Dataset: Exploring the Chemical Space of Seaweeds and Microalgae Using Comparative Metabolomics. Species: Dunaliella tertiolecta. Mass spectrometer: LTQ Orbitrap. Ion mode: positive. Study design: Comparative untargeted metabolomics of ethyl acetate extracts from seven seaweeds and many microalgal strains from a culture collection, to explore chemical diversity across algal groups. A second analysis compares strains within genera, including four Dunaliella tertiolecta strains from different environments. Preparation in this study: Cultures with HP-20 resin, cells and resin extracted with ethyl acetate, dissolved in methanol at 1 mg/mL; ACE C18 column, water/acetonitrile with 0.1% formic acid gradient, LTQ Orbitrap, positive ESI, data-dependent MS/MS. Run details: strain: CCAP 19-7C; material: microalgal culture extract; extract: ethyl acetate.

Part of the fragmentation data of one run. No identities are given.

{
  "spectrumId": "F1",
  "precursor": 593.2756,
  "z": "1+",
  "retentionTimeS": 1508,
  "mz": [533.2535, 593.2744, 391.2838, 284.0666, 391.3343],
  "intensity": [100, 94, 7, 6, 4]
}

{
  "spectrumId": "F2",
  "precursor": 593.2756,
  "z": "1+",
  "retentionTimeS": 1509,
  "mz": [534.2562, 204.7558, 284.0668, 391.2830, 472.4689, 391.3341, 249.9011, 328.9640, 258.3034, 335.0492, 524.2090, 537.5715, 204.7746, 281.0933, 182.1346, 446.4917, 544.6133, 416.2985],
  "intensity": [100, 40, 19, 18, 10, 10, 8, 8, 7, 7, 6, 6, 5, 5, 5, 5, 5, 5]
}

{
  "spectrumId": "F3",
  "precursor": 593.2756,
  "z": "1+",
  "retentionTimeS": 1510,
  "mz": [533.2538, 593.2744, 284.0669, 391.2837, 391.3349, 373.3114, 258.2122, 537.5673, 258.3215, 204.7698, 204.8403, 472.4700, 428.9073, 238.2766, 478.4097, 335.3293, 572.1756, 456.2128],
  "intensity": [100, 91, 17, 15, 11, 7, 7, 7, 6, 6, 6, 6, 5, 5, 5, 5, 4, 4]
}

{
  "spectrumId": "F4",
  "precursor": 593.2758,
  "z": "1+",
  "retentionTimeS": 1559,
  "mz": [533.2534, 593.2744, 391.2832, 284.0663],
  "intensity": [100, 28, 5, 5]
}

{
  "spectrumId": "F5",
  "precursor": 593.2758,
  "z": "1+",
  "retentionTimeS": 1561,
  "mz": [533.2534, 593.2746, 391.2824, 284.0671, 418.5031, 204.8366, 258.1685, 537.5451],
  "intensity": [100, 33, 9, 8, 5, 4, 3, 3]
}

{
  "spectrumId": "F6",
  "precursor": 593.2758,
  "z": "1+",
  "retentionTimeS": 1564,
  "mz": [533.2537, 204.7568, 593.2750, 391.2826, 284.0669, 472.4638, 328.9966, 258.1609, 519.3741, 537.5625, 435.9451, 302.3744, 251.8870, 258.2173, 418.5135, 209.9780, 435.7293, 469.4447],
  "intensity": [100, 29, 24, 19, 18, 8, 7, 6, 6, 6, 6, 6, 6, 6, 5, 5, 5, 5]
}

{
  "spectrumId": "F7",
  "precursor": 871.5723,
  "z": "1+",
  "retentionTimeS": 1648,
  "mz": [871.5703, 284.0662, 391.2838, 593.2758, 644.8594, 258.2618, 537.5855, 747.4213, 533.2523, 472.4893, 251.8978, 846.6333, 373.3283, 774.4345, 620.0685, 593.5156, 451.8419, 632.2792],
  "intensity": [100, 12, 12, 9, 5, 5, 4, 4, 4, 4, 4, 3, 3, 3, 3, 3, 3, 3]
}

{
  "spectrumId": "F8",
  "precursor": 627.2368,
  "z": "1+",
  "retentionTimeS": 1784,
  "mz": [567.2142, 627.2351, 284.0658, 503.2423, 459.2202, 591.2609, 537.5758, 204.8405, 328.9936, 249.9053, 175.1306, 335.0551, 490.0534, 472.4772, 275.8369, 592.2698, 484.5417, 364.6901],
  "intensity": [100, 13, 10, 7, 6, 5, 5, 5, 5, 4, 4, 4, 4, 4, 3, 3, 3, 3]
}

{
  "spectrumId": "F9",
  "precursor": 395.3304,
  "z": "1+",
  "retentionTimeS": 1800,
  "mz": [311.2361, 293.2260, 204.7590, 307.2414, 251.1787, 284.0664, 269.2254, 325.2517, 269.1888, 253.1953, 335.2722, 237.1629, 258.2928, 199.1472, 185.1320, 241.1577, 271.2055, 321.2599],
  "intensity": [100, 85, 42, 42, 33, 27, 26, 19, 18, 18, 17, 13, 11, 10, 10, 10, 9, 8]
}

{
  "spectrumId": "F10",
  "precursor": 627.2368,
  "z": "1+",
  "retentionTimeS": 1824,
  "mz": [567.2142, 204.7628, 284.0667, 373.3127, 537.5670, 258.2343, 617.0953, 274.2715, 389.4780, 204.8484, 251.8572, 536.5558, 533.0721, 210.9446, 325.3394, 226.2181, 512.1848, 275.3318],
  "intensity": [100, 29, 19, 8, 8, 8, 7, 7, 6, 6, 6, 6, 6, 6, 6, 5, 5, 5]
}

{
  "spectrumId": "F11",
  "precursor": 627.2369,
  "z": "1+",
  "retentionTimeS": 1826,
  "mz": [567.2147, 204.7616, 284.0672, 258.1956, 472.4914, 503.2406, 161.1934, 251.8647, 476.0831, 583.5645, 421.3634, 345.8639, 379.0198, 258.1463, 356.2340, 496.9128, 456.7548, 476.8218],
  "intensity": [100, 28, 16, 9, 7, 6, 6, 6, 5, 5, 5, 5, 5, 5, 5, 5, 5, 5]
}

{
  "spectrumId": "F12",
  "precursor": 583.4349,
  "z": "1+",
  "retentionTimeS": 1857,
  "mz": [491.3869, 204.7646, 473.3781, 583.4351, 509.3978, 284.0659, 204.7781, 258.2003, 258.2890, 258.1329, 335.0472, 537.5588, 472.4721, 235.2097, 547.7803, 213.0700, 198.8916, 552.8670],
  "intensity": [100, 35, 34, 30, 20, 17, 10, 10, 9, 8, 8, 8, 7, 7, 6, 6, 6, 6]
}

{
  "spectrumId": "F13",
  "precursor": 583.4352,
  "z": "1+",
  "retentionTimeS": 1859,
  "mz": [491.3874, 473.3774, 583.4343, 509.3982, 204.7637, 284.0663, 547.4116, 335.2577, 251.8995, 373.2987, 472.4547, 229.1586, 418.5116, 258.2335, 337.2759, 231.1735, 335.0392, 199.0318],
  "intensity": [100, 30, 27, 25, 22, 14, 9, 7, 6, 6, 6, 6, 6, 5, 5, 5, 5, 4]
}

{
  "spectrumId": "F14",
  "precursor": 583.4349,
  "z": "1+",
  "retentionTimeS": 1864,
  "mz": [491.3870, 583.4337, 473.3769, 509.3977, 204.7610, 335.2584, 284.0662, 547.4120, 472.4628, 418.5121, 459.3074, 204.7711, 337.2729],
  "intensity": [100, 40, 30, 25, 14, 9, 8, 5, 4, 4, 3, 3, 3]
}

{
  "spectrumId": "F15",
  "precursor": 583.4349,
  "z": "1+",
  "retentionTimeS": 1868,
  "mz": [491.3871, 583.4340, 473.3765, 509.3973, 204.7652, 547.4136, 284.0662, 335.2570, 204.7561, 337.2732, 527.4066, 513.3563, 231.1723, 328.9897, 204.7804, 359.2526, 461.3299, 257.9781],
  "intensity": [100, 39, 33, 28, 17, 13, 11, 8, 5, 5, 5, 5, 4, 4, 4, 4, 4, 3]
}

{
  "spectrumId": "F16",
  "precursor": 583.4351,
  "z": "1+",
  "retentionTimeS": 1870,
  "mz": [491.3870, 473.3770, 583.4341, 204.7679, 509.3962, 284.0667, 335.2576, 204.7599, 547.4108, 418.5035, 527.4084, 337.2702, 258.2138, 239.1784, 393.3123, 513.3625, 467.7328, 484.0274],
  "intensity": [100, 35, 27, 26, 24, 15, 10, 9, 8, 7, 6, 6, 6, 6, 5, 5, 4, 4]
}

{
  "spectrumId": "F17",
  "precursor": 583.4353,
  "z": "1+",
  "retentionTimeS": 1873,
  "mz": [491.3871, 204.7684, 473.3770, 509.3972, 583.4341, 284.0667, 204.7596, 418.4767, 373.2731, 335.2582, 258.2112, 537.5131, 258.1996, 459.3069, 470.4936, 414.6843, 407.2923, 214.9713],
  "intensity": [100, 35, 35, 28, 25, 17, 12, 9, 9, 9, 9, 8, 7, 7, 6, 6, 6, 6]
}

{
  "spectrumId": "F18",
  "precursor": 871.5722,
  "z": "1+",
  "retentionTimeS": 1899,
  "mz": [284.0670, 644.8928, 840.7992, 805.3148, 747.5892, 258.2039, 329.0269, 788.8524, 258.2110, 670.6865, 787.1434, 540.8323, 412.9347, 435.1249, 258.2684, 839.8837],
  "intensity": [100, 59, 40, 39, 35, 34, 33, 33, 32, 30, 28, 27, 26, 26, 25, 25]
}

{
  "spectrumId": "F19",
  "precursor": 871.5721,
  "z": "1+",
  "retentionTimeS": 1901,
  "mz": [284.0668, 644.9135, 805.2944, 840.8211, 594.2799, 472.4586, 258.2274, 819.0570, 537.5546, 782.3917, 499.2908, 277.7160, 291.9146, 792.1646, 767.8674, 614.4319, 670.4211, 462.2798],
  "intensity": [100, 72, 48, 41, 39, 38, 37, 35, 34, 31, 29, 29, 28, 27, 27, 26, 26, 26]
}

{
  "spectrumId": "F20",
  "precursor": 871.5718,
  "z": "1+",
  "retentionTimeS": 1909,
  "mz": [284.0671, 258.2396, 644.9311, 805.2988, 840.8466, 696.6675, 274.2623, 819.0612, 822.2190, 718.2337, 537.5538, 640.5027, 726.0488, 535.5358, 839.9360, 258.1742, 432.9392, 414.6707],
  "intensity": [100, 58, 55, 51, 48, 48, 47, 42, 40, 36, 35, 35, 35, 35, 35, 34, 33, 33]
}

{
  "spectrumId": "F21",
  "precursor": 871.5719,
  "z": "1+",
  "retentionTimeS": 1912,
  "mz": [284.0671, 644.9113, 472.4516, 258.2168, 373.2951, 715.6660, 524.5096, 276.8967, 309.7135, 634.6646, 575.9891, 418.5032, 447.8570, 258.1766, 258.1341, 525.7826, 656.3486, 758.9865],
  "intensity": [100, 67, 52, 46, 40, 36, 35, 35, 34, 34, 33, 33, 33, 32, 31, 30, 30, 29]
}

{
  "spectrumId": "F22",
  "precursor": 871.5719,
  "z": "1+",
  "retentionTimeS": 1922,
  "mz": [284.0669, 644.8871, 258.2502, 258.1996, 472.4383, 805.3137, 249.8852, 418.4856, 251.9088, 607.2613, 301.9886, 399.0627, 537.5297, 258.2338, 238.2650, 520.5004, 335.0241, 424.4316],
  "intensity": [100, 70, 60, 41, 41, 40, 35, 34, 31, 31, 29, 28, 28, 27, 27, 27, 26, 25]
}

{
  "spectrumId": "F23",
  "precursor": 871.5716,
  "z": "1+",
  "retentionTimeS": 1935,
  "mz": [284.0663, 644.9139, 789.6677, 472.4444, 819.0631, 631.8289, 329.0372, 389.6540, 435.6799, 567.1150, 770.1084, 517.3315, 403.2303, 441.3453, 350.6506, 342.1770, 441.3625, 760.2709],
  "intensity": [100, 54, 45, 44, 41, 40, 40, 38, 38, 37, 36, 35, 34, 33, 32, 31, 30, 30]
}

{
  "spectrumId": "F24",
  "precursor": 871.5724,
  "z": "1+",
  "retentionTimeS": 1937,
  "mz": [284.0673, 644.9167, 302.3585, 472.4391, 258.2257, 329.0404, 418.4916, 537.5325, 258.2066, 258.1455, 622.8943, 817.9500, 251.9207, 261.8217, 447.8585, 621.3375, 316.9661, 281.9928],
  "intensity": [100, 82, 53, 51, 46, 45, 45, 39, 39, 38, 37, 36, 35, 35, 34, 34, 34, 34]
}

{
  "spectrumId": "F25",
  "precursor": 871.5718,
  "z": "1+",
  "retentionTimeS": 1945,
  "mz": [284.0668, 373.2985, 644.9160, 472.4518, 302.3733, 649.1419, 482.3137, 258.1532, 263.0224, 680.0991, 258.1664, 735.2496, 258.1873, 316.7551, 510.9207, 793.8506, 492.0806, 807.5585],
  "intensity": [100, 51, 50, 41, 32, 32, 31, 31, 30, 30, 30, 28, 28, 26, 26, 26, 25, 24]
}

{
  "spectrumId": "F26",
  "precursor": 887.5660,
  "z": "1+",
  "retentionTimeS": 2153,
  "mz": [887.5658, 284.0669, 644.8348, 418.5035, 472.4507, 715.6667, 805.4393, 258.2374, 617.0923, 258.1884, 261.2891, 806.3062, 865.1739, 732.2977, 460.8792, 335.0610, 353.4146, 807.1324],
  "intensity": [100, 20, 11, 10, 9, 8, 8, 7, 7, 7, 6, 6, 6, 6, 6, 6, 5, 5]
}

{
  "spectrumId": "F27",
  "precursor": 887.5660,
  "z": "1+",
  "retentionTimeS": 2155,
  "mz": [887.5656, 284.0667, 609.2686, 258.2824, 472.4353, 537.5242, 644.8183, 328.9807, 418.4861, 335.0225, 822.1118, 727.9600, 469.7501, 818.3340, 302.3574, 864.4357, 293.1369, 321.3664],
  "intensity": [100, 15, 9, 8, 8, 7, 7, 7, 7, 7, 6, 6, 6, 5, 5, 5, 5, 5]
}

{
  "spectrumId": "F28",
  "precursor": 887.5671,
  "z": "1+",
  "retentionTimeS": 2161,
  "mz": [887.5656, 284.0667, 644.7903, 258.1734, 805.4414, 840.8049, 328.9731, 481.3682, 864.5140, 795.9877, 817.6733, 247.1954, 515.4875, 258.1980, 677.5463, 565.4789, 618.2404, 766.7437],
  "intensity": [100, 16, 9, 8, 8, 8, 6, 6, 6, 6, 6, 5, 5, 5, 5, 5, 5, 5]
}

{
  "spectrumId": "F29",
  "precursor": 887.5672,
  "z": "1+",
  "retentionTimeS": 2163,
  "mz": [887.5640, 284.0668, 644.7932, 418.4822, 299.1269, 839.8633, 258.1957, 817.4709, 300.0796, 877.7519, 439.5229, 460.9781, 272.9437, 579.9111, 411.2589, 575.3319, 725.4037, 502.1034],
  "intensity": [100, 22, 14, 8, 8, 7, 7, 7, 7, 7, 6, 6, 6, 6, 6, 6, 6, 6]
}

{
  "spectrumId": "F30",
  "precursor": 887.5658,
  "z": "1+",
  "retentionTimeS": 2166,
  "mz": [887.5656, 284.0659, 644.7606, 747.1707, 418.5000, 274.2544, 472.4424, 258.1431, 335.0311, 609.2684, 560.4048, 771.7086, 839.9002, 691.1662, 537.5372, 328.9443, 373.2918, 636.2621],
  "intensity": [100, 17, 12, 9, 9, 8, 8, 8, 7, 7, 7, 7, 7, 7, 6, 6, 6, 6]
}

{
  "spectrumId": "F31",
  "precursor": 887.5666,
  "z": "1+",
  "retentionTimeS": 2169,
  "mz": [887.5646, 284.0658, 644.7863, 805.4266, 839.9403, 439.2127, 840.8125, 788.8112, 328.9760, 733.5513, 242.1892, 715.6966, 285.8600, 739.6760, 753.5679, 447.7664, 447.7457],
  "intensity": [100, 20, 13, 9, 8, 7, 7, 7, 6, 6, 6, 6, 5, 5, 5, 5, 5]
}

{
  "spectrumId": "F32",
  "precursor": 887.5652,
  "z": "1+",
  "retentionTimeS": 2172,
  "mz": [887.5654, 284.0671, 644.8085, 258.1441, 621.0720, 373.2928, 328.9848, 249.8900, 472.4531, 521.0182, 430.4673, 418.5039, 364.8701, 609.2781, 789.9834, 737.6259, 336.9709, 513.3731],
  "intensity": [100, 18, 11, 8, 6, 6, 6, 6, 6, 6, 6, 6, 6, 6, 5, 5, 5, 5]
}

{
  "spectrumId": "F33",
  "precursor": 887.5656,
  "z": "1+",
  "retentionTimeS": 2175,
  "mz": [887.5661, 284.0663, 644.8215, 373.2822, 418.4888, 251.8826, 823.1137, 274.2491, 617.0548, 822.3693, 328.9908, 528.9765, 877.7352, 723.9229, 258.1929, 592.2842, 265.8259, 237.9691],
  "intensity": [100, 17, 12, 9, 8, 7, 7, 7, 7, 6, 6, 6, 6, 5, 5, 5, 5, 5]
}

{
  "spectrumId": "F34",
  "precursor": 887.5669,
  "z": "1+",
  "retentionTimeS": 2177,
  "mz": [887.5666, 284.0663, 644.8203, 418.5131, 302.3769, 283.7478, 362.3653, 862.0862, 839.9273, 591.2620, 609.2772, 469.5289, 651.6172, 435.6801, 617.1004, 258.1803, 336.0679, 519.3229],
  "intensity": [100, 19, 11, 8, 7, 7, 7, 7, 7, 7, 6, 6, 6, 6, 6, 6, 6, 6]
}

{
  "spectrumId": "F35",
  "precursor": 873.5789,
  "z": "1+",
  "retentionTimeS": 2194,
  "mz": [873.5763, 284.0666, 644.8437, 258.2429, 258.1013, 805.4388, 595.2793, 544.8536, 456.4681, 315.0100, 329.0047, 282.0613, 376.7262, 252.0980, 799.4935, 472.4460, 790.0792, 244.2339],
  "intensity": [100, 23, 12, 10, 9, 8, 7, 7, 7, 7, 7, 7, 7, 7, 7, 7, 7, 7]
}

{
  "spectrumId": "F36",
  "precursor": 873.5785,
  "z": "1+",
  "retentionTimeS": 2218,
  "mz": [873.5780, 284.0662, 644.8209, 472.4708, 805.4465, 840.8008, 715.6870, 501.2326, 834.3699, 525.9578, 708.7089, 328.9858, 537.5616, 644.3777, 617.1030, 510.7390, 656.6224, 839.9796],
  "intensity": [100, 17, 9, 8, 8, 6, 6, 6, 6, 5, 5, 5, 5, 5, 5, 5, 5, 5]
}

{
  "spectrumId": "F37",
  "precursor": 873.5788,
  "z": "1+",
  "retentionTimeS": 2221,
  "mz": [873.5773, 284.0663, 644.8011, 472.4449, 274.2535, 840.8077, 594.2795, 805.9734, 637.6229, 388.2618, 404.1956, 567.8761, 628.3455, 783.5131, 442.1250, 360.6722, 301.0844, 673.8990],
  "intensity": [100, 17, 12, 10, 9, 7, 7, 7, 7, 6, 6, 6, 6, 6, 5, 5, 5, 5]
}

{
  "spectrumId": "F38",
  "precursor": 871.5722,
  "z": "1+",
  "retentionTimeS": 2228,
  "mz": [284.0658, 644.7641, 805.4513, 595.2800, 472.4932, 373.3218, 447.7564, 258.2232, 258.1151, 520.2035, 258.0020, 575.8326, 258.1940, 642.6243, 594.2773, 780.1731, 787.4534, 747.0325],
  "intensity": [100, 55, 45, 44, 43, 41, 35, 34, 33, 32, 30, 30, 29, 29, 29, 29, 29, 28]
}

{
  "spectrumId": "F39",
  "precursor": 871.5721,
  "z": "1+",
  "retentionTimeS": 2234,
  "mz": [284.0664, 644.7939, 594.2740, 595.2783, 805.4617, 373.2619, 237.2744, 537.5003, 472.4135, 364.3198, 283.0977, 339.8487, 414.1123, 418.4483, 816.4307, 620.8226, 382.9058, 474.7826],
  "intensity": [100, 67, 51, 44, 41, 40, 39, 39, 37, 33, 33, 33, 31, 31, 31, 31, 31, 30]
}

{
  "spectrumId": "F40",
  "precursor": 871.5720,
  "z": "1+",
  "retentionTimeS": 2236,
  "mz": [284.0669, 644.7613, 595.2830, 258.1870, 472.4830, 249.9175, 715.7103, 258.1753, 839.9755, 538.1329, 411.1440, 544.6467, 563.8608, 842.6526, 237.0620, 264.7143, 258.2556, 500.0702],
  "intensity": [100, 66, 60, 60, 44, 37, 36, 34, 34, 32, 31, 30, 30, 29, 29, 28, 28, 25]
}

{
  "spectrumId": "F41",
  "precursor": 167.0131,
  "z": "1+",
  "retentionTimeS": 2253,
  "mz": [84.9597, 125.9862, 143.9968, 162.0077, 167.0126, 161.1851, 91.0149, 104.8869, 82.1031, 128.8347, 79.9940, 103.9288, 74.9542, 148.8083, 60.9700, 67.9356, 158.2029, 158.2062],
  "intensity": [100, 86, 39, 6, 5, 5, 4, 4, 4, 4, 4, 4, 4, 4, 3, 3, 3, 3]
}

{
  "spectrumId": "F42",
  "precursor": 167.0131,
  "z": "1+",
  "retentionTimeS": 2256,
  "mz": [125.9862, 84.9597, 143.9968, 167.0133, 118.1214, 75.0102, 143.8249, 111.0731, 131.0442, 61.9739, 103.8760, 95.9953, 94.0835, 76.0147, 130.9402, 61.0040],
  "intensity": [100, 99, 45, 8, 7, 7, 7, 6, 6, 5, 5, 5, 5, 5, 5, 5]
}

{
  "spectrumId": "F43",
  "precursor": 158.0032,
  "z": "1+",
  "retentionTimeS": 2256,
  "mz": [158.0028, 106.9920, 125.0026, 97.0076, 78.9972, 130.0081, 96.1204, 143.8276, 99.0505, 66.8912, 50.9802, 137.0871, 145.8433, 98.0324, 140.0485],
  "intensity": [100, 26, 17, 13, 9, 6, 4, 4, 4, 4, 4, 3, 3, 3, 3]
}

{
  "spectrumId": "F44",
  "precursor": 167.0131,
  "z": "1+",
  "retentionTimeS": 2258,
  "mz": [84.9597, 125.9863, 143.9969, 70.0094, 161.1350, 68.0445, 81.0888, 67.0157, 64.9219, 117.1408, 54.9441],
  "intensity": [100, 95, 50, 8, 6, 6, 6, 5, 5, 5, 5]
}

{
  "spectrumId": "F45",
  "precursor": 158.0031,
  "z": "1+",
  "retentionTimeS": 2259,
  "mz": [158.0027, 106.9920, 125.0025, 97.0076, 78.9970, 130.0073, 71.0168, 121.8397, 120.9135, 139.8548, 132.1584, 91.0188, 108.0525, 51.8959],
  "intensity": [100, 28, 17, 13, 10, 5, 4, 3, 3, 3, 3, 3, 3, 3]
}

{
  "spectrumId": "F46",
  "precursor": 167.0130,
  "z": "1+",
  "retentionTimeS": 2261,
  "mz": [84.9598, 125.9863, 143.9967, 161.1829, 83.9025, 139.8345, 135.9547, 72.9699],
  "intensity": [100, 98, 44, 8, 6, 6, 6, 5]
}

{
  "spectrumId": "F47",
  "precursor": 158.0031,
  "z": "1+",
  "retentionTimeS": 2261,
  "mz": [158.0027, 106.9920, 125.0026, 97.0076, 78.9971, 130.0077, 123.9425, 131.1027, 70.0102, 79.9556, 151.1852, 147.0970, 135.9489, 105.1039, 120.0523, 121.9709],
  "intensity": [100, 28, 23, 15, 7, 5, 3, 2, 2, 2, 2, 2, 2, 2, 2, 2]
}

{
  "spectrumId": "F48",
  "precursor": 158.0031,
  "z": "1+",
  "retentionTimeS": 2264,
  "mz": [158.0028, 106.9920, 125.0025, 97.0077, 78.9971, 130.0080, 92.9872, 91.9809, 118.1119, 75.0119, 133.0524, 64.9334],
  "intensity": [100, 27, 19, 17, 8, 5, 2, 2, 2, 2, 2, 2]
}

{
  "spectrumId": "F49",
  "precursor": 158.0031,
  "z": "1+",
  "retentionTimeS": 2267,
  "mz": [158.0027, 106.9920, 125.0025, 97.0076, 78.9971, 130.0080, 143.8120, 120.0237, 94.0740, 126.8429, 68.0673, 95.9576, 153.0081, 76.9530],
  "intensity": [100, 28, 18, 13, 7, 7, 3, 3, 2, 2, 2, 2, 2, 2]
}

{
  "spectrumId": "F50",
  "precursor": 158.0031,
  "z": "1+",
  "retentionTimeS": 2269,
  "mz": [158.0028, 106.9920, 125.0025, 97.0076, 78.9970, 130.0079, 126.1314, 78.0108, 139.1464, 148.9854, 97.1176, 155.9270, 75.0879, 143.1022, 64.9645],
  "intensity": [100, 25, 17, 16, 9, 5, 2, 2, 2, 2, 2, 2, 2, 2, 2]
}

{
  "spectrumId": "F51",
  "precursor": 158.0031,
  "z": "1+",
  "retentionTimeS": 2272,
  "mz": [158.0028, 106.9921, 125.0026, 97.0077, 78.9971, 130.0081, 109.9750, 93.0078, 118.8432, 148.0981, 146.8320, 148.0953, 106.9424, 92.9581, 50.8981],
  "intensity": [100, 29, 22, 17, 9, 5, 3, 2, 2, 2, 2, 2, 2, 2, 2]
}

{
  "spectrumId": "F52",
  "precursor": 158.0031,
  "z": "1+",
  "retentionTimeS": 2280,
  "mz": [158.0027, 106.9920, 125.0026, 97.0077, 78.9971, 130.0078, 120.0236, 111.9280, 125.9777, 84.9317, 118.8894, 61.8889],
  "intensity": [100, 26, 18, 15, 8, 4, 3, 2, 2, 2, 2, 2]
}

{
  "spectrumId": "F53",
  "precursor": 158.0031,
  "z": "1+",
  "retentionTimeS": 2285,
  "mz": [158.0027, 106.9919, 125.0025, 97.0077, 78.9971, 130.0079, 56.9781, 142.1003, 140.9832, 156.0641],
  "intensity": [100, 28, 18, 15, 9, 6, 2, 2, 2, 2]
}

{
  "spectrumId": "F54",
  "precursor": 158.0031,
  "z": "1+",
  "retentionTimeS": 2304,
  "mz": [158.0028, 106.9920, 125.0026, 97.0077, 78.9971, 130.0078, 143.8190, 70.8831, 63.0961, 82.9096, 63.9536, 148.0669, 135.9332, 118.1160, 74.0023],
  "intensity": [100, 25, 18, 15, 7, 4, 3, 2, 2, 2, 2, 2, 2, 2, 2]
}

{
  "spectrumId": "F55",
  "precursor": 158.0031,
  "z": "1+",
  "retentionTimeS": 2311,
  "mz": [158.0028, 106.9920, 125.0027, 97.0077, 78.9971, 130.0082, 148.0194, 111.9406, 114.0605, 118.9439, 121.9267],
  "intensity": [100, 30, 22, 13, 9, 7, 4, 3, 3, 3, 3]
}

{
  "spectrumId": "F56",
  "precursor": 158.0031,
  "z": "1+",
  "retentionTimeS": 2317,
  "mz": [158.0028, 106.9920, 125.0025, 97.0078, 78.9970, 130.0081, 143.8212, 137.0240, 76.0549, 96.8752, 150.0074, 74.8771, 144.9735, 94.0360],
  "intensity": [100, 24, 16, 15, 10, 5, 3, 3, 3, 3, 3, 2, 2, 2]
}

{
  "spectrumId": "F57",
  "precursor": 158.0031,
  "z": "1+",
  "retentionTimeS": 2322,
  "mz": [158.0027, 106.9920, 125.0025, 97.0077, 78.9970, 130.0081, 51.9136, 131.9805, 107.8992, 102.9827, 125.9981, 72.9377, 107.8922, 107.0664, 78.9052, 52.0240, 98.1174, 84.1137],
  "intensity": [100, 27, 20, 14, 8, 4, 3, 3, 3, 3, 3, 3, 3, 3, 2, 2, 2, 2]
}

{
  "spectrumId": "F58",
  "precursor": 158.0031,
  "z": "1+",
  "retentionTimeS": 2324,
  "mz": [158.0028, 106.9920, 125.0027, 78.9970, 97.0077, 130.0083, 115.9209, 127.1565, 54.9343, 56.9998, 111.0569, 143.9924, 84.9681],
  "intensity": [100, 28, 15, 10, 10, 4, 3, 3, 3, 3, 3, 3, 2]
}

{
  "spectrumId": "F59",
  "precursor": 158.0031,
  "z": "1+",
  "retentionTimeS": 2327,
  "mz": [158.0028, 106.9921, 125.0026, 97.0077, 130.0079, 78.9972, 85.1122, 72.9732, 125.8687, 96.9444, 107.1149, 81.0932],
  "intensity": [100, 24, 16, 13, 6, 5, 3, 3, 3, 3, 3, 2]
}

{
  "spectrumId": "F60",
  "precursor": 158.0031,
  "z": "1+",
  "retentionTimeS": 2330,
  "mz": [158.0029, 106.9922, 125.0026, 97.0078, 78.9971, 125.8604, 130.0079, 134.1705, 124.9336, 107.1070, 100.0819, 57.9104, 119.9343, 93.9714],
  "intensity": [100, 23, 20, 17, 8, 4, 4, 3, 3, 3, 3, 3, 3, 3]
}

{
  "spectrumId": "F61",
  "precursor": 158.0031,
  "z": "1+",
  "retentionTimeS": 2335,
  "mz": [158.0027, 106.9920, 97.0076, 125.0025, 130.0078, 78.9968, 53.9947, 100.9329, 79.9513, 147.9023, 123.8474, 59.0547, 65.9442],
  "intensity": [100, 23, 15, 14, 6, 6, 4, 3, 3, 3, 3, 3, 2]
}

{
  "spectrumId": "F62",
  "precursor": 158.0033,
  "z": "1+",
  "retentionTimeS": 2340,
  "mz": [158.0028, 106.9921, 125.0027, 97.0075, 78.9970, 114.0695, 154.9113, 73.0195, 118.9087, 78.9811],
  "intensity": [100, 33, 16, 12, 7, 4, 4, 3, 3, 3]
}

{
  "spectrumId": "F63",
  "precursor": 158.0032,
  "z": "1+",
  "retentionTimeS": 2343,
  "mz": [158.0028, 106.9921, 125.0026, 97.0078, 78.9971, 130.0082, 111.0218, 59.0810, 147.9105, 112.9985, 56.9871, 119.8656, 147.0366, 63.9063, 56.8966, 67.1000],
  "intensity": [100, 22, 17, 16, 8, 4, 3, 3, 3, 3, 3, 3, 3, 2, 2, 2]
}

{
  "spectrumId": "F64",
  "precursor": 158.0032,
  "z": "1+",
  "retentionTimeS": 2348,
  "mz": [158.0027, 106.9921, 125.0025, 97.0076, 78.9970, 118.1144, 70.8900, 128.8326, 130.0084, 91.0412, 61.9730, 73.9579],
  "intensity": [100, 27, 19, 14, 8, 5, 4, 4, 4, 4, 3, 3]
}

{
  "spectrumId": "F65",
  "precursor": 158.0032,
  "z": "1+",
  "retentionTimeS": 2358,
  "mz": [158.0027, 106.9920, 125.0025, 97.0078, 78.9968, 92.0589, 130.8316, 95.9610, 57.9331, 77.0417, 94.0923],
  "intensity": [100, 20, 14, 7, 5, 3, 3, 3, 3, 3, 3]
}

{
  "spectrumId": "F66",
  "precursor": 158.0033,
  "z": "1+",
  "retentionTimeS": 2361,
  "mz": [158.0028, 106.9920, 125.0024, 97.0077, 130.0081, 131.8844, 78.9970, 144.8731, 54.0130, 138.1190, 70.9360, 112.9709, 57.9074, 87.1032],
  "intensity": [100, 27, 15, 15, 4, 4, 4, 4, 4, 3, 3, 3, 3, 3]
}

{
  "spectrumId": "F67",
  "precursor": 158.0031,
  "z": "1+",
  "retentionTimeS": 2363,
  "mz": [158.0028, 106.9920, 125.0026, 97.0074, 78.9971, 125.8542, 87.8921, 81.9281, 81.0095, 53.0539, 130.9285],
  "intensity": [100, 25, 20, 12, 9, 5, 4, 3, 3, 3, 3]
}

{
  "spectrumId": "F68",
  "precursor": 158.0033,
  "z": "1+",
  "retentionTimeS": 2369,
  "mz": [158.0028, 106.9920, 125.0028, 97.0077, 71.0363, 79.0749, 119.9481, 67.0856, 130.8325, 125.8507, 57.9000, 137.1647, 122.0807, 50.0282],
  "intensity": [100, 24, 18, 17, 4, 4, 4, 4, 4, 4, 3, 3, 3, 3]
}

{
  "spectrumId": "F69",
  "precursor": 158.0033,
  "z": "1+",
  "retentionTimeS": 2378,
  "mz": [158.0032, 106.9922, 125.0029, 97.0078, 78.9973, 91.9315, 73.9011, 141.0750, 57.9113, 153.2004],
  "intensity": [100, 27, 18, 9, 8, 4, 3, 3, 3, 3]
}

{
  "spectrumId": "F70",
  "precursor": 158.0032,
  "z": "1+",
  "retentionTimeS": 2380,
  "mz": [158.0029, 106.9921, 125.0026, 97.0077, 78.9970, 125.8603, 85.9897, 113.9102, 125.9511, 96.0253, 136.8648, 87.9449, 92.9798, 91.0116, 69.0673],
  "intensity": [100, 26, 19, 17, 5, 5, 4, 4, 4, 4, 4, 4, 4, 4, 4]
}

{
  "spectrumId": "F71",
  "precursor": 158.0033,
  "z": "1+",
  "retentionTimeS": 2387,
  "mz": [158.0028, 106.9920, 125.0026, 97.0077, 78.9972, 90.0312, 147.0218, 54.9426, 77.9582, 143.8211, 53.9820, 131.9178, 143.8192],
  "intensity": [100, 28, 17, 16, 9, 4, 4, 4, 4, 4, 3, 3, 3]
}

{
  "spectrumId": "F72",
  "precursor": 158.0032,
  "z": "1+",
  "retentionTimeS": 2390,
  "mz": [158.0028, 106.9920, 125.0027, 97.0075, 78.9971, 138.9388, 97.0932, 55.0191, 92.1160, 109.9739, 93.9531, 62.0304],
  "intensity": [100, 21, 15, 12, 6, 4, 3, 3, 3, 3, 3, 3]
}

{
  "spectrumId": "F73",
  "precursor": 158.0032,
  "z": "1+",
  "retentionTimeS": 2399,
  "mz": [158.0028, 106.9920, 125.0026, 97.0078, 78.9970, 130.9324, 84.9817, 111.0716, 77.9441, 104.9217, 111.9567, 51.0157, 153.8160, 112.9319, 67.9103],
  "intensity": [100, 27, 19, 17, 7, 6, 5, 4, 4, 4, 4, 4, 4, 4, 4]
}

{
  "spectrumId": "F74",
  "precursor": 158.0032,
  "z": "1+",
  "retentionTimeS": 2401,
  "mz": [158.0028, 106.9920, 125.0025, 97.0076, 130.0079, 143.8192, 119.1137, 62.9397, 61.9731, 153.9186, 64.0804, 65.0919, 79.9341, 57.9368, 62.9589, 141.9043],
  "intensity": [100, 31, 20, 12, 5, 5, 5, 5, 5, 4, 4, 4, 4, 4, 4, 4]
}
